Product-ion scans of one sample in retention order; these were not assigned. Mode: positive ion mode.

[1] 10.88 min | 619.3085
(499.3596;4)
(500.3622;1)
(539.3475;1)
(619.3079;100)

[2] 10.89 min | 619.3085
(499.3586;4)
(500.3616;1)
(539.3486;1)
(619.3083;100)

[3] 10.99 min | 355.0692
(73.0470;7)
(81.0697;4)
(91.0569;100)
(93.0366;4)
(109.0673;3)
(109.1006;10)
(114.0729;12)
(123.1169;4)
(268.9778;32)
(285.0087;78)
(286.9876;23)
(303.0192;43)
(304.9987;5)
(355.0720;67)

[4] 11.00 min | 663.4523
(103.9368;5)
(104.8760;3)
(180.8509;4)
(195.2207;4)
(297.0005;4)
(342.7843;4)
(449.1134;4)
(450.7355;4)
(477.7253;4)
(479.1769;4)
(500.6925;4)
(543.3908;4)
(642.3734;4)
(663.4605;100)

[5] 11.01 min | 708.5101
(58.9813;69)
(137.1583;83)
(138.9002;88)
(183.9261;83)
(217.9543;88)
(284.2812;88)
(332.6890;98)
(436.8647;96)
(486.1490;75)
(612.9303;100)

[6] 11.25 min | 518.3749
(305.1286;4)
(361.1916;100)
(417.2540;82)
(473.3162;25)
(518.3730;6)

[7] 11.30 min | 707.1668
(54.0513;2)
(69.9575;2)
(72.0425;2)
(160.8474;2)
(188.1324;3)
(197.0777;4)
(232.9781;2)
(385.1783;2)
(393.9682;2)
(423.1983;6)
(519.3621;5)
(533.3756;7)
(690.4631;2)
(707.1663;100)

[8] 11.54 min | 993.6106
(97.9985;6)
(126.9220;5)
(144.9001;6)
(313.2364;8)
(345.6772;6)
(385.1768;11)
(449.5036;6)
(481.2733;12)
(535.3210;18)
(640.5189;6)
(681.3774;6)
(722.9766;7)
(978.7783;8)
(993.6063;100)

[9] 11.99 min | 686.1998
(91.0570;47)
(167.0553;36)
(225.0423;39)
(239.0943;53)
(241.0917;16)
(299.0612;23)
(301.0576;12)
(355.0684;25)
(356.0679;14)
(357.0667;34)
(359.0274;97)
(360.0280;53)
(361.0248;100)
(431.0841;16)

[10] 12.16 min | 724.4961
(176.0858;7)
(197.8288;6)
(439.2001;14)
(488.4028;7)
(495.2629;26)
(511.2587;88)
(549.2988;7)
(551.3201;17)
(567.3200;100)
(585.3184;7)
(602.1173;7)
(623.3828;36)
(661.4304;7)
(717.5331;6)

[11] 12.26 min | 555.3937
(108.1062;1)
(117.0627;1)
(160.9538;1)
(164.9157;1)
(263.1971;6)
(264.2010;4)
(265.2036;2)
(313.1799;36)
(314.1833;52)
(315.1768;100)
(480.1213;1)
(555.3867;18)

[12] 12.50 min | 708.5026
(121.9068;4)
(125.8719;4)
(237.7663;4)
(247.8980;4)
(258.2209;4)
(303.2253;4)
(439.2033;10)
(445.9287;4)
(450.9444;4)
(490.5787;4)
(495.2644;100)
(551.3271;92)
(607.3892;34)
(663.4463;4)

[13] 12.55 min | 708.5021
(61.9695;4)
(70.9017;4)
(85.9879;4)
(108.8870;4)
(184.8751;4)
(206.9758;4)
(257.7907;4)
(293.2035;4)
(329.3638;4)
(439.2043;8)
(495.2641;100)
(551.3271;96)
(607.3893;34)
(663.4429;8)

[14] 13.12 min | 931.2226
(82.9732;3)
(97.1066;3)
(135.1381;4)
(185.0272;3)
(293.0839;3)
(320.1044;3)
(336.9063;4)
(417.8383;3)
(468.1906;3)
(477.0887;3)
(521.1218;3)
(795.5750;3)
(909.6140;3)
(931.2217;100)

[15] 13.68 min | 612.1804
(91.0568;45)
(167.0548;29)
(239.0940;51)
(240.0949;16)
(241.0913;24)
(285.0084;20)
(299.0605;34)
(300.0618;15)
(301.0578;34)
(355.0685;60)
(356.0693;33)
(357.0664;100)
(375.0764;18)
(420.9920;19)

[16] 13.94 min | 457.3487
(51.9221;5)
(51.9688;4)
(60.0063;6)
(99.0408;5)
(194.2322;5)
(233.7939;6)
(254.9899;5)
(268.0617;14)
(277.1136;6)
(309.0874;9)
(375.4613;5)
(457.3485;100)

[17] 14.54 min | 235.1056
(111.0530;17)
(113.9634;1)
(131.9745;1)
(133.1011;1)
(151.0384;49)
(157.1017;1)
(175.1111;1)
(179.1068;1)
(207.0541;1)
(211.9275;2)
(217.0858;1)
(217.1214;1)
(217.1588;1)
(235.1055;100)

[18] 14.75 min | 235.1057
(111.0531;18)
(113.9638;1)
(131.9737;1)
(151.0385;48)
(175.0741;1)
(175.1104;1)
(175.1473;1)
(179.1066;1)
(189.0891;1)
(196.0217;1)
(217.0866;1)
(217.1214;1)
(217.1584;1)
(235.1057;100)

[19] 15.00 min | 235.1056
(111.0531;17)
(133.1006;1)
(143.0849;1)
(151.0385;49)
(159.1154;1)
(175.0759;1)
(175.1107;1)
(177.1268;1)
(179.1061;1)
(189.1269;1)
(189.1634;1)
(217.1218;1)
(217.1590;1)
(235.1058;100)

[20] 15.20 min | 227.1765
(83.0853;1)
(100.1115;63)
(117.1381;2)
(209.1641;42)
(227.1746;100)

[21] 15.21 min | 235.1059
(57.0457;2)
(77.0422;2)
(94.0825;1)
(111.0531;14)
(113.0597;2)
(142.9635;2)
(151.0384;46)
(152.8479;2)
(175.1472;2)
(189.1637;2)
(217.0850;3)
(217.1205;2)
(217.1577;4)
(235.1058;100)

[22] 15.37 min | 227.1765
(83.0856;1)
(100.1116;64)
(117.1382;2)
(139.0864;1)
(209.1643;44)
(227.1749;100)

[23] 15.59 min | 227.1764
(83.0856;1)
(100.1116;62)
(117.1380;2)
(139.0859;1)
(209.1643;44)
(227.1748;100)

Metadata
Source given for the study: environmental samples
Acquired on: LTQ Orbitrap Elite
Sample: setting: coastal air; material: aerosol; method: LC-MS/MS positive mode, LTQ Orbitrap Elite; latitude and longitude as deposited: 32.63 N, 117.14 W
Study: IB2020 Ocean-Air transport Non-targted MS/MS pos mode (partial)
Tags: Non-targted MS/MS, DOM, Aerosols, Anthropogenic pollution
